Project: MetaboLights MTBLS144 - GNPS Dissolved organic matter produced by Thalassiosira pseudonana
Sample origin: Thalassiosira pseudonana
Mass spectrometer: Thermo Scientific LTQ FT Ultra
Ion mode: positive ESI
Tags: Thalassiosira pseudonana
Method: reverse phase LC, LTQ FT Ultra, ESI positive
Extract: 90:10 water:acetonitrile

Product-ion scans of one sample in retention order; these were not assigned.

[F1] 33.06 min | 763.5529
{"peakList": [[448.3159, 52], [595.4982, 97], [604.0786, 54], [605.0086, 64], [648.3403, 73], [663.4693, 37], [705.3243, 39], [717.2090, 100], [720.9035, 38], [726.3080, 44]]}

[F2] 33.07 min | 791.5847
{"peakList": [[519.6229, 41], [545.2919, 39], [565.9288, 50], [664.7487, 51], [683.9888, 45], [707.3237, 75], [723.2208, 52], [733.8886, 100], [738.3820, 73], [755.7296, 84]]}

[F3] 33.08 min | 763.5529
{"peakList": [[444.8658, 36], [610.8447, 62], [619.4932, 32], [636.4877, 41], [645.3413, 24], [647.5658, 45], [663.5141, 25], [694.9158, 100], [709.1999, 24], [726.6958, 84]]}

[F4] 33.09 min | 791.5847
{"peakList": [[453.4787, 100], [498.2525, 76], [521.4597, 63], [558.8993, 48], [604.4367, 64], [648.5860, 82], [654.6329, 51], [693.4332, 47], [732.5109, 55], [755.6791, 79]]}

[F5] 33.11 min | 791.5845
{"peakList": [[545.5630, 89], [600.5015, 96], [647.2684, 58], [659.9074, 64], [670.2426, 55], [674.3821, 62], [707.4764, 100], [732.7779, 66], [745.6790, 71], [754.4514, 71]]}

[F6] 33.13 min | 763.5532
{"peakList": [[217.2318, 39], [437.3860, 36], [594.3154, 35], [627.0596, 100], [645.8235, 70], [648.4498, 36], [666.8644, 73], [708.3016, 47], [716.7820, 99], [730.7611, 40]]}

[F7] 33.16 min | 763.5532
{"peakList": [[474.3161, 39], [496.1207, 43], [554.3474, 32], [625.5292, 62], [636.1725, 32], [645.6588, 45], [654.8292, 35], [694.6047, 100], [695.4097, 65], [718.4941, 50]]}

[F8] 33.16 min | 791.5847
{"peakList": [[519.2424, 86], [606.7929, 85], [631.5035, 51], [682.4199, 55], [722.4052, 95], [722.9888, 72], [733.6494, 100], [737.0197, 49], [738.3929, 66], [754.2028, 60]]}

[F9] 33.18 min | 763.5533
{"peakList": [[494.4678, 29], [559.7872, 26], [604.3247, 34], [626.6586, 100], [629.2426, 27], [631.4291, 34], [659.6358, 28], [666.7435, 25], [680.5253, 32], [694.6067, 53]]}

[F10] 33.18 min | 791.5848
{"peakList": [[513.2360, 45], [521.3879, 41], [597.5762, 48], [631.4661, 63], [663.8638, 55], [676.1373, 58], [685.3175, 51], [707.4823, 78], [744.7862, 100], [755.3068, 37]]}

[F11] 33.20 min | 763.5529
{"peakList": [[531.4219, 100], [580.1777, 52], [586.5709, 47], [618.9498, 59], [627.3566, 47], [677.6948, 42], [694.3703, 64], [717.2278, 61], [720.2707, 45], [734.8856, 42]]}

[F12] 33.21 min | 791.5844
{"peakList": [[369.3345, 30], [519.5006, 93], [546.7368, 29], [606.9445, 100], [654.6693, 62], [672.4104, 34], [706.3609, 28], [707.6614, 76], [731.6206, 43], [755.5577, 37]]}

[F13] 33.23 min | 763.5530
{"peakList": [[504.1299, 43], [602.8704, 44], [626.7053, 46], [636.9371, 51], [638.3132, 41], [647.4255, 100], [648.3621, 92], [694.9456, 83], [695.7974, 78], [718.3652, 57]]}

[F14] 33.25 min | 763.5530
{"peakList": [[529.1738, 77], [558.8781, 61], [599.1561, 54], [626.5624, 78], [636.8121, 57], [645.7391, 77], [647.5104, 51], [678.8879, 77], [695.5194, 100], [702.7173, 77]]}

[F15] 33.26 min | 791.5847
{"peakList": [[517.2800, 56], [545.6089, 41], [556.6965, 58], [595.7826, 41], [655.3430, 97], [666.4771, 42], [674.8477, 72], [706.4550, 87], [722.7188, 100], [733.9280, 54]]}

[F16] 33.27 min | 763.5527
{"peakList": [[282.2117, 23], [597.2062, 35], [626.8115, 100], [645.7054, 54], [647.5685, 70], [680.5853, 23], [694.6078, 84], [716.7022, 25], [717.2433, 24], [726.6702, 34]]}

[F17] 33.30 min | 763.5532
{"peakList": [[413.1165, 27], [420.0161, 25], [590.1741, 28], [607.3768, 25], [626.6967, 37], [636.4629, 42], [648.3890, 42], [676.0124, 43], [694.5018, 100], [716.8173, 56]]}

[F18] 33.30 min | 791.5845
{"peakList": [[492.6783, 99], [521.2410, 99], [522.5128, 58], [620.4662, 62], [654.5955, 64], [691.6622, 67], [705.1968, 84], [708.6616, 81], [722.4653, 100], [723.0667, 66]]}

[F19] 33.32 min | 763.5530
{"peakList": [[475.0034, 47], [626.8225, 100], [627.6807, 88], [647.7064, 45], [652.4499, 45], [694.7399, 71], [695.7479, 46], [704.4914, 80], [716.7538, 44], [721.4084, 94]]}

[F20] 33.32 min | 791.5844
{"peakList": [[521.3527, 83], [537.2031, 60], [629.1920, 55], [647.3022, 56], [655.4894, 43], [664.4334, 70], [705.3372, 50], [707.4416, 56], [722.6513, 100], [764.0173, 45]]}

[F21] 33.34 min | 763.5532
{"peakList": [[502.7852, 38], [549.0674, 85], [594.3647, 46], [603.5186, 100], [624.9008, 44], [626.7177, 44], [636.3243, 76], [647.1033, 41], [647.6180, 66], [716.6809, 66]]}

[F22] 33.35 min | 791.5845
{"peakList": [[235.2015, 45], [509.2601, 45], [521.3522, 92], [522.6845, 80], [545.4666, 70], [655.4071, 58], [706.7194, 100], [722.5367, 44], [727.5059, 70], [732.6077, 76]]}

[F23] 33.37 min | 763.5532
{"peakList": [[430.2608, 35], [566.6170, 37], [638.4552, 44], [647.3002, 100], [659.4963, 30], [689.2752, 67], [694.6493, 48], [695.9108, 34], [720.6362, 62], [727.6618, 36]]}

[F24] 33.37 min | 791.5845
{"peakList": [[325.1191, 43], [472.2756, 45], [519.4940, 67], [590.2519, 67], [619.8549, 54], [654.7820, 68], [733.5226, 100], [745.3026, 51], [749.5087, 50], [756.2406, 46]]}

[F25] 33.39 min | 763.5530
{"peakList": [[288.1385, 39], [519.0385, 39], [558.8073, 43], [596.4377, 61], [666.2432, 35], [694.7953, 100], [695.8995, 54], [704.7095, 79], [705.4539, 88], [716.8048, 36]]}

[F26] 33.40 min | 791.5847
{"peakList": [[312.1554, 61], [495.5623, 54], [510.1582, 60], [545.6143, 55], [654.5832, 51], [677.7478, 58], [723.7046, 61], [738.4282, 54], [745.0616, 70], [746.2800, 100]]}

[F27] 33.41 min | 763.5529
{"peakList": [[370.9966, 30], [428.9771, 43], [433.0710, 44], [570.1830, 41], [576.8281, 30], [627.7174, 32], [694.8549, 100], [695.8455, 44], [721.7944, 47], [728.7167, 43]]}

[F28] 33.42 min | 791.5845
{"peakList": [[521.1871, 70], [537.3010, 92], [545.6121, 58], [596.8369, 59], [706.5706, 79], [707.5668, 100], [710.7725, 55], [722.2990, 55], [723.2082, 84], [749.5095, 98]]}

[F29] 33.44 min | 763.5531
{"peakList": [[341.0746, 17], [472.0807, 24], [583.3702, 21], [607.4265, 19], [626.7253, 66], [636.5468, 28], [647.4480, 20], [694.6293, 100], [705.4897, 20], [717.1131, 31]]}

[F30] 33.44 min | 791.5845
{"peakList": [[490.3298, 31], [538.5410, 60], [546.6179, 30], [588.6935, 46], [604.2665, 52], [654.9988, 40], [655.7352, 31], [707.3629, 42], [722.8254, 100], [738.2825, 27]]}

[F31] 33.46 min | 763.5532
{"peakList": [[628.0410, 33], [636.0372, 100], [636.6852, 37], [637.3740, 90], [646.6819, 29], [647.4667, 28], [694.4564, 28], [716.5704, 44], [729.1858, 88], [735.4738, 28]]}

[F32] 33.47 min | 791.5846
{"peakList": [[371.8167, 46], [509.2433, 45], [521.3544, 59], [537.2748, 58], [538.1777, 46], [545.6761, 55], [649.6475, 51], [705.6387, 49], [707.0681, 52], [724.6099, 100]]}

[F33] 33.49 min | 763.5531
{"peakList": [[408.9505, 33], [468.1030, 37], [530.4383, 39], [556.5923, 36], [558.3224, 65], [576.3923, 59], [626.9820, 40], [633.5770, 34], [649.8036, 35], [717.1614, 100]]}

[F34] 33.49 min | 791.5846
{"peakList": [[439.2007, 59], [471.2163, 67], [518.7851, 67], [521.4541, 75], [522.4810, 63], [606.4858, 60], [654.7803, 55], [664.6929, 63], [706.4827, 100], [707.4023, 87]]}

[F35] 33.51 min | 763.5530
{"peakList": [[535.3853, 48], [560.3178, 47], [576.5593, 44], [636.2399, 100], [636.8007, 58], [677.6575, 62], [687.8254, 45], [705.6113, 38], [707.0046, 31], [718.0917, 30]]}

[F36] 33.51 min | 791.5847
{"peakList": [[510.3112, 66], [534.5754, 63], [536.5250, 47], [596.8547, 61], [664.9716, 66], [682.4968, 43], [703.6530, 60], [706.3929, 100], [722.7510, 56], [749.4673, 67]]}

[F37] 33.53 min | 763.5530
{"peakList": [[532.4695, 48], [579.4415, 51], [630.9515, 47], [678.9233, 67], [686.1210, 42], [694.5605, 56], [703.9971, 52], [716.6674, 100], [722.1570, 51], [728.4560, 58]]}

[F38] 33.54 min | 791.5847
{"peakList": [[520.6018, 36], [619.2126, 44], [654.8422, 55], [655.5003, 38], [664.7122, 43], [671.5559, 43], [678.6414, 38], [723.3849, 46], [744.6796, 39], [755.2090, 100]]}

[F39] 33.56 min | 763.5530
{"peakList": [[596.4969, 100], [608.3604, 88], [626.8723, 76], [636.4073, 48], [655.7903, 55], [694.6671, 77], [695.5755, 49], [696.0894, 55], [705.5807, 63], [716.3494, 53]]}

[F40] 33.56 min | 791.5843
{"peakList": [[467.8321, 59], [558.6901, 76], [602.0067, 56], [645.6744, 57], [674.6191, 100], [684.5757, 54], [722.4203, 67], [723.5514, 94], [748.3358, 64], [749.5414, 62]]}

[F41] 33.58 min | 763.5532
{"peakList": [[353.3483, 36], [523.4077, 28], [538.3635, 46], [596.4832, 29], [604.4014, 27], [607.7481, 34], [692.4540, 48], [694.8270, 100], [726.7902, 30], [728.0690, 62]]}

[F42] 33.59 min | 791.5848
{"peakList": [[398.4012, 54], [432.8810, 53], [607.0764, 38], [654.5406, 72], [664.7189, 62], [706.2555, 47], [722.4305, 100], [722.9810, 47], [734.4761, 55], [738.3505, 64]]}

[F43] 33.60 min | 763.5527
{"peakList": [[467.3913, 68], [486.4231, 61], [558.5180, 96], [566.9268, 67], [576.4962, 76], [604.5280, 68], [626.6992, 67], [643.0630, 72], [647.0322, 98], [702.3288, 100]]}

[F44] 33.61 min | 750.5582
{"peakList": [[327.0681, 13], [446.8922, 4], [453.3071, 5], [579.2960, 5], [593.2967, 23], [607.2415, 16], [623.5679, 6], [664.5397, 7], [682.1082, 4], [705.4784, 100]]}

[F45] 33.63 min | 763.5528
{"peakList": [[448.4823, 20], [450.4344, 38], [550.6577, 31], [558.6505, 25], [602.3668, 20], [636.4266, 43], [650.2748, 41], [704.5649, 22], [712.5467, 100], [716.4986, 43]]}

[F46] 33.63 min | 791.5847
{"peakList": [[390.2498, 31], [521.4448, 100], [570.9051, 43], [654.6000, 91], [656.0459, 33], [707.8373, 47], [723.0265, 34], [731.9651, 41], [744.6382, 67], [750.4861, 70]]}

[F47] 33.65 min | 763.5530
{"peakList": [[255.0684, 52], [327.0067, 55], [462.8213, 64], [644.5406, 86], [646.5620, 51], [647.8340, 54], [694.3361, 94], [698.7365, 62], [704.6093, 100], [729.6443, 65]]}

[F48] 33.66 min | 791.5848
{"peakList": [[508.5347, 44], [521.5685, 77], [522.5311, 85], [637.7333, 54], [654.4625, 100], [665.5828, 84], [674.3876, 59], [675.8748, 47], [705.5466, 73], [707.2383, 75]]}

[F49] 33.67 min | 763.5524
{"peakList": [[480.2550, 40], [528.5983, 59], [602.8561, 52], [610.8091, 37], [634.5276, 61], [636.5123, 31], [637.3195, 69], [638.4139, 100], [694.7091, 46], [729.4719, 62]]}

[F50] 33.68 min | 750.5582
{"peakList": [[327.2799, 16], [467.1493, 24], [469.4362, 12], [579.1486, 10], [593.3467, 61], [607.2168, 27], [633.5519, 8], [669.3301, 7], [703.3831, 7], [705.4438, 100]]}

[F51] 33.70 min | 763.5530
{"peakList": [[468.1829, 60], [505.9679, 54], [626.8268, 56], [635.1149, 63], [646.5748, 100], [690.1520, 82], [705.7645, 59], [708.5236, 74], [717.4568, 91], [726.8251, 83]]}

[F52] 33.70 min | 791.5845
{"peakList": [[514.1589, 70], [557.1357, 40], [629.5909, 46], [664.5872, 67], [722.8647, 41], [734.1406, 54], [744.0653, 100], [745.2603, 43], [749.2314, 44], [750.3443, 39]]}

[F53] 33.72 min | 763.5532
{"peakList": [[409.9997, 100], [522.8981, 33], [537.9808, 33], [576.5093, 29], [626.2557, 64], [627.0035, 33], [647.8328, 32], [717.0856, 53], [719.6745, 53], [727.9262, 46]]}

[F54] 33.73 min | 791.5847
{"peakList": [[520.7312, 39], [521.3577, 26], [597.8697, 36], [654.7368, 100], [656.0236, 34], [675.4861, 93], [707.5614, 37], [726.5571, 29], [730.6016, 25], [744.8503, 56]]}

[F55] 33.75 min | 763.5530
{"peakList": [[485.3885, 53], [575.6307, 59], [586.4728, 31], [608.6732, 32], [626.6615, 82], [636.5685, 100], [646.5811, 36], [694.7341, 35], [695.8781, 53], [726.6346, 59]]}

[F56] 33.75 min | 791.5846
{"peakList": [[518.8754, 76], [521.5896, 56], [522.7318, 51], [557.4804, 41], [604.7273, 50], [684.8758, 55], [707.2023, 45], [733.0884, 54], [744.5997, 100], [763.5275, 82]]}

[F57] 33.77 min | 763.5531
{"peakList": [[516.8889, 32], [602.6185, 50], [627.4927, 31], [642.7163, 35], [656.8034, 30], [674.8375, 32], [694.6190, 100], [716.6791, 42], [726.8654, 33], [741.4771, 32]]}

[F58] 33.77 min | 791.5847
{"peakList": [[507.4575, 35], [519.2010, 69], [522.5499, 59], [535.4925, 65], [621.7578, 43], [646.3881, 48], [655.2513, 36], [672.2872, 58], [707.1539, 100], [722.3795, 37]]}

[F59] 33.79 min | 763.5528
{"peakList": [[364.3952, 44], [477.3017, 100], [613.6491, 41], [625.8060, 41], [626.5125, 93], [636.9117, 45], [654.8226, 53], [694.3505, 53], [705.4810, 62], [715.9105, 54]]}

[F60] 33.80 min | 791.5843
{"peakList": [[519.4483, 56], [545.5541, 100], [574.4797, 44], [638.4969, 32], [654.3837, 38], [690.9182, 54], [705.6941, 49], [732.8414, 44], [737.0662, 51], [744.5195, 49]]}

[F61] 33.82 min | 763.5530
{"peakList": [[431.1013, 38], [449.6617, 62], [468.2918, 57], [530.9304, 56], [626.4789, 100], [678.5302, 46], [694.6666, 58], [695.5032, 39], [704.6227, 43], [721.4408, 51]]}

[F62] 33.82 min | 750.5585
{"peakList": [[327.1603, 12], [380.7508, 9], [453.2133, 9], [467.2481, 14], [593.4289, 14], [607.3632, 29], [623.7556, 7], [633.9313, 17], [703.1951, 9], [705.4263, 100]]}

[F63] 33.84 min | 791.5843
{"peakList": [[324.6713, 100], [509.5850, 60], [521.3167, 59], [604.5067, 96], [634.4970, 59], [655.6399, 82], [665.0775, 57], [722.4862, 64], [728.3597, 79], [749.7106, 58]]}

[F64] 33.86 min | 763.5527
{"peakList": [[421.7409, 38], [594.5020, 61], [602.4464, 42], [603.8285, 52], [626.9694, 87], [636.6992, 42], [637.2637, 46], [694.3893, 54], [703.2971, 60], [725.0479, 100]]}

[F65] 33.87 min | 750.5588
{"peakList": [[327.3124, 9], [453.0579, 16], [453.6523, 9], [574.3265, 8], [593.2141, 9], [593.7487, 17], [607.3189, 29], [624.8228, 27], [682.9958, 8], [705.4740, 100]]}

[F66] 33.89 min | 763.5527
{"peakList": [[277.3185, 34], [310.8883, 33], [498.2237, 38], [636.4516, 57], [637.4498, 100], [645.0343, 47], [653.7977, 33], [680.1607, 51], [703.4707, 35], [716.8731, 73]]}

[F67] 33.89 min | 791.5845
{"peakList": [[489.9342, 92], [520.5289, 54], [605.3139, 49], [706.1888, 71], [707.2734, 65], [722.6063, 72], [724.6005, 100], [731.2205, 67], [736.5223, 57], [755.6935, 66]]}

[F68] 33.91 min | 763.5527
{"peakList": [[492.5882, 45], [582.2974, 41], [587.3342, 47], [588.7718, 45], [600.9083, 60], [636.3709, 58], [647.3487, 50], [694.7454, 100], [709.0470, 40], [719.7405, 39]]}

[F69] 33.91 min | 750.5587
{"peakList": [[326.9557, 11], [453.3045, 8], [467.2606, 17], [548.8134, 7], [583.2863, 8], [593.2741, 22], [606.9932, 10], [607.5670, 31], [682.8362, 12], [705.4945, 100]]}

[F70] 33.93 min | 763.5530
{"peakList": [[468.4059, 24], [519.3312, 21], [542.1316, 33], [595.4996, 46], [597.3236, 25], [602.4332, 22], [617.6833, 30], [626.7938, 100], [647.7332, 34], [726.6848, 43]]}

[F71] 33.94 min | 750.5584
{"peakList": [[327.1236, 36], [350.7512, 9], [359.0543, 13], [407.0695, 7], [467.1962, 7], [593.5005, 28], [600.3923, 8], [607.4008, 37], [683.0085, 13], [705.5412, 100]]}

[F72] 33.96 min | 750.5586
{"peakList": [[327.2161, 16], [453.1358, 21], [467.0568, 26], [481.3590, 16], [579.4835, 19], [607.2636, 24], [613.8004, 19], [614.7830, 33], [634.6827, 27], [705.5520, 100]]}

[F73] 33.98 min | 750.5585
{"peakList": [[327.1658, 23], [453.2834, 18], [593.3478, 33], [607.4022, 17], [624.4736, 19], [681.6909, 9], [682.8526, 9], [703.9655, 16], [704.5914, 9], [705.3309, 100]]}

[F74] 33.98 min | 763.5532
{"peakList": [[558.6486, 43], [601.0424, 36], [636.8712, 34], [645.4127, 45], [646.2930, 39], [648.8093, 34], [654.4821, 29], [678.8069, 30], [694.0571, 39], [694.6610, 100]]}

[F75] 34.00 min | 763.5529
{"peakList": [[413.1707, 52], [602.4556, 73], [626.7014, 100], [627.9756, 54], [635.9741, 61], [693.5264, 50], [704.4842, 61], [705.4454, 66], [717.3077, 46], [727.5416, 72]]}

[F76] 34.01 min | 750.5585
{"peakList": [[327.2144, 18], [410.2487, 8], [453.0309, 6], [467.1627, 11], [575.4830, 6], [593.2093, 22], [607.1989, 20], [614.8228, 17], [634.9014, 7], [705.4347, 100]]}

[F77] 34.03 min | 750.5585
{"peakList": [[327.1063, 80], [453.1750, 34], [467.2144, 22], [481.2560, 16], [593.4298, 41], [604.1866, 18], [607.3466, 38], [634.8920, 13], [692.2759, 25], [705.4142, 100]]}

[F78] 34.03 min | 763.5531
{"peakList": [[480.6920, 91], [519.5448, 68], [579.6744, 100], [597.4565, 49], [605.4836, 80], [648.8655, 43], [679.7091, 74], [694.7973, 39], [721.8417, 59], [735.2947, 67]]}

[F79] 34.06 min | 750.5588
{"peakList": [[467.3019, 27], [536.9207, 17], [579.1489, 12], [593.1841, 19], [607.4077, 20], [631.4904, 13], [634.2828, 22], [634.7995, 20], [643.3300, 14], [705.3802, 100]]}

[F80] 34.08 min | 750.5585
{"peakList": [[340.0418, 9], [453.0623, 11], [593.4695, 31], [607.3026, 22], [613.9918, 12], [620.7902, 11], [682.6141, 11], [705.4127, 100], [713.1449, 9], [719.1559, 14]]}

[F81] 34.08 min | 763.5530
{"peakList": [[474.9242, 33], [530.9805, 48], [531.5247, 42], [627.7080, 48], [634.6619, 52], [646.9569, 49], [677.2649, 37], [694.6409, 100], [720.2906, 87], [736.7383, 69]]}

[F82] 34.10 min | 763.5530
{"peakList": [[413.4367, 47], [429.3150, 42], [454.0610, 41], [602.8047, 65], [654.8196, 45], [694.1942, 64], [695.8316, 46], [697.5914, 41], [717.4045, 100], [719.5187, 42]]}

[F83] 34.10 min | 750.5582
{"peakList": [[453.1570, 16], [467.4635, 14], [579.1576, 14], [593.2662, 45], [607.1620, 30], [685.7777, 11], [689.4473, 7], [701.5947, 7], [705.4929, 100], [721.1536, 13]]}

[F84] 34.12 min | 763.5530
{"peakList": [[445.0788, 34], [508.4830, 40], [519.3865, 55], [578.8908, 47], [626.6349, 42], [628.9069, 100], [657.4006, 52], [693.6220, 62], [704.3278, 47], [720.5512, 44]]}

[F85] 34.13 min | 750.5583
{"peakList": [[327.1635, 24], [334.6584, 9], [422.8133, 10], [467.2782, 30], [582.6464, 8], [605.3397, 12], [607.2769, 14], [664.5798, 20], [704.6882, 12], [705.4455, 100]]}

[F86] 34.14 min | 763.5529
{"peakList": [[465.4991, 37], [577.5801, 41], [626.8356, 60], [637.6149, 33], [646.8124, 37], [663.2167, 47], [676.7683, 37], [694.6722, 100], [720.4470, 49], [724.5338, 40]]}

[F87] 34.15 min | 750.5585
{"peakList": [[359.2445, 13], [453.2326, 10], [467.2316, 21], [546.9006, 10], [593.2905, 21], [607.2447, 21], [608.4977, 6], [624.8694, 11], [705.5433, 100], [714.7231, 9]]}

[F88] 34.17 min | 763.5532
{"peakList": [[464.3369, 37], [497.4740, 58], [595.6546, 45], [626.0851, 51], [626.7006, 100], [638.4374, 79], [663.7996, 38], [704.8991, 94], [717.0302, 71], [718.2811, 75]]}

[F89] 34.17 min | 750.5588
{"peakList": [[250.1210, 8], [327.1073, 21], [467.1830, 32], [583.5106, 9], [593.3576, 38], [607.2428, 28], [614.7731, 12], [661.5020, 7], [682.6125, 9], [705.3443, 100]]}

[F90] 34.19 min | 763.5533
{"peakList": [[352.0765, 53], [367.3043, 46], [526.2308, 79], [545.3221, 42], [591.7599, 47], [626.7213, 96], [634.3956, 48], [664.5439, 65], [718.0980, 100], [727.7169, 42]]}

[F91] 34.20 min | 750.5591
{"peakList": [[467.3017, 34], [555.2327, 13], [576.8243, 13], [579.4313, 32], [593.2121, 19], [607.4214, 20], [664.9120, 19], [668.3846, 15], [704.5917, 14], [705.4263, 100]]}

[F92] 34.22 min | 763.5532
{"peakList": [[468.2726, 75], [537.4056, 55], [596.6613, 80], [601.2454, 48], [626.7263, 46], [636.1877, 100], [658.1149, 62], [688.6738, 63], [704.4781, 63], [727.5719, 52]]}

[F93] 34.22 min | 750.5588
{"peakList": [[326.8659, 17], [453.0489, 14], [467.3024, 20], [481.4230, 10], [562.5992, 13], [593.3584, 40], [607.4121, 47], [624.9720, 22], [692.6489, 10], [705.5071, 100]]}

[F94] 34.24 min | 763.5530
{"peakList": [[387.1736, 42], [405.6741, 52], [508.2961, 44], [511.1331, 41], [513.2578, 45], [636.2218, 44], [651.9801, 54], [694.8628, 100], [708.0122, 50], [717.7289, 56]]}

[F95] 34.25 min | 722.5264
{"peakList": [[327.0452, 61], [343.0625, 43], [344.0680, 10], [453.3446, 60], [469.0981, 60], [470.1582, 28], [471.1612, 9], [579.3123, 96], [595.3167, 100], [596.3431, 30]]}

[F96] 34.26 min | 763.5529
{"peakList": [[330.9870, 61], [491.2673, 60], [626.4612, 62], [635.7515, 64], [654.8686, 100], [663.3199, 64], [677.6821, 58], [696.4941, 91], [716.7656, 53], [728.8591, 56]]}

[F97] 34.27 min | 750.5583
{"peakList": [[326.9725, 15], [453.4059, 10], [475.4796, 12], [546.5817, 11], [579.5467, 11], [593.2774, 41], [607.6078, 21], [625.0441, 11], [703.5123, 18], [705.3459, 100]]}

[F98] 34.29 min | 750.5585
{"peakList": [[453.3271, 30], [467.1156, 38], [549.4090, 17], [579.2988, 29], [607.3223, 59], [692.1141, 15], [703.4321, 21], [704.3815, 21], [705.2942, 100], [705.7964, 29]]}

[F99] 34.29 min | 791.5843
{"peakList": [[247.8344, 42], [444.9813, 38], [498.3051, 61], [519.2996, 40], [555.8272, 40], [647.4684, 39], [654.7646, 100], [655.3608, 42], [662.7460, 42], [672.5390, 51]]}

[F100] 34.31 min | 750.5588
{"peakList": [[327.0378, 51], [467.1267, 10], [516.2199, 10], [607.1008, 13], [609.6268, 14], [613.6127, 10], [681.5604, 9], [687.9454, 9], [703.8155, 8], [705.5806, 100]]}

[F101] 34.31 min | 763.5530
{"peakList": [[491.1011, 52], [559.7332, 100], [566.3002, 55], [577.7312, 61], [604.3025, 45], [606.4763, 43], [626.6318, 73], [627.4136, 71], [635.0016, 66], [733.4169, 68]]}

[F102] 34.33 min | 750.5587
{"peakList": [[327.2116, 48], [453.3608, 23], [467.1201, 47], [593.4656, 47], [607.4441, 48], [613.6511, 31], [614.4276, 25], [619.2469, 25], [682.5957, 27], [705.4103, 100]]}

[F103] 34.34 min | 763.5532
{"peakList": [[383.7582, 32], [497.7166, 31], [534.5107, 30], [558.4350, 39], [626.5245, 54], [636.4014, 42], [705.3498, 30], [717.4255, 77], [727.1276, 100], [728.2614, 35]]}

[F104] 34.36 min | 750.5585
{"peakList": [[453.1551, 18], [593.3391, 35], [593.8781, 20], [607.2906, 26], [638.2194, 13], [681.7245, 11], [682.3387, 32], [689.4224, 9], [704.7097, 13], [705.4430, 100]]}

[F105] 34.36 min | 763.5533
{"peakList": [[482.2689, 65], [491.4236, 75], [506.3798, 87], [560.1479, 59], [577.4305, 69], [626.9458, 100], [636.4438, 76], [638.3577, 69], [655.1907, 64], [704.8276, 98]]}

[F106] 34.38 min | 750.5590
{"peakList": [[326.9306, 15], [453.4214, 16], [467.0630, 23], [518.6953, 18], [579.5624, 14], [593.3951, 28], [606.9219, 11], [682.6573, 12], [704.6684, 13], [705.3782, 100]]}

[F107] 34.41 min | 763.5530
{"peakList": [[546.8314, 34], [626.9112, 28], [629.5306, 44], [637.6714, 53], [638.5569, 34], [694.4356, 29], [694.9537, 32], [705.5964, 47], [715.8064, 30], [717.4128, 100]]}

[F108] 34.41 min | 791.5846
{"peakList": [[521.2949, 100], [531.0664, 44], [545.5943, 29], [554.8918, 43], [672.9958, 35], [674.5681, 49], [722.1608, 47], [722.6686, 70], [732.3632, 28], [750.5425, 55]]}

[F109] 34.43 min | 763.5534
{"peakList": [[506.7177, 96], [595.7098, 56], [626.7244, 60], [636.4397, 100], [638.3046, 60], [646.9871, 96], [668.1289, 83], [694.6964, 56], [704.0751, 75], [705.4240, 64]]}

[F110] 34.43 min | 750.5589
{"peakList": [[327.0307, 12], [467.0639, 7], [538.1710, 5], [550.3031, 6], [579.2604, 12], [582.3800, 6], [593.4725, 19], [607.3673, 24], [621.2340, 7], [705.4311, 100]]}

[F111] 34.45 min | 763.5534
{"peakList": [[284.0877, 44], [353.3260, 48], [536.6028, 35], [558.6501, 73], [562.4155, 37], [594.4102, 60], [626.7031, 100], [677.2028, 33], [694.6627, 57], [716.8836, 94]]}

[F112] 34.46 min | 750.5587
{"peakList": [[326.9406, 17], [467.1750, 11], [593.4192, 15], [606.9749, 25], [607.4859, 9], [624.1972, 20], [682.6931, 24], [703.8777, 19], [704.8541, 12], [705.4156, 100]]}

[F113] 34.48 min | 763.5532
{"peakList": [[460.3818, 64], [510.0081, 44], [635.9084, 74], [636.8807, 78], [663.4122, 95], [678.0616, 43], [694.3859, 90], [703.5130, 53], [706.3365, 43], [726.6685, 100]]}

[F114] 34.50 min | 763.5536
{"peakList": [[343.1814, 63], [413.4064, 63], [480.9926, 66], [491.1227, 100], [610.9344, 91], [647.5657, 79], [663.5624, 89], [664.5601, 88], [694.9095, 98], [716.5860, 82]]}

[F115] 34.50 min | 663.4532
{"peakList": [[495.1032, 28], [551.2675, 99], [552.2234, 11], [606.6940, 2], [607.2255, 100], [608.3098, 10]]}

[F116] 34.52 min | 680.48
{"peakList": [[336.3252, 10], [435.1019, 9], [436.3669, 11], [495.2676, 12], [544.5704, 7], [551.2122, 67], [561.8655, 8], [562.4056, 8], [607.1691, 100], [643.4840, 11]]}

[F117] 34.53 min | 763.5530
{"peakList": [[626.7587, 100], [629.5067, 59], [635.5212, 73], [636.2147, 76], [638.5137, 56], [663.4662, 75], [664.3773, 99], [693.9293, 75], [695.4377, 75], [716.6562, 59]]}

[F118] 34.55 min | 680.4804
{"peakList": [[336.1989, 10], [436.3751, 9], [452.4184, 15], [495.4010, 11], [551.2655, 65], [563.1644, 10], [606.8531, 12], [607.3903, 100], [633.8889, 10], [643.3470, 15]]}

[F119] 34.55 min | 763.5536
{"peakList": [[422.7296, 55], [603.4641, 47], [607.1156, 51], [608.1914, 52], [626.9050, 95], [636.4766, 96], [663.4660, 99], [664.3796, 81], [694.7753, 100], [716.7498, 49]]}

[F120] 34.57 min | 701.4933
{"peakList": [[486.8473, 32], [552.6528, 20], [554.8632, 26], [556.5739, 29], [558.7324, 18], [632.5822, 32], [633.5818, 13], [653.4940, 27], [654.7152, 100], [655.6810, 48]]}

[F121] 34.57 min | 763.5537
{"peakList": [[480.8940, 25], [548.7665, 75], [614.8443, 25], [616.6444, 95], [626.6920, 34], [627.9937, 12], [694.5470, 57], [695.5665, 16], [716.6983, 100], [717.6641, 29]]}
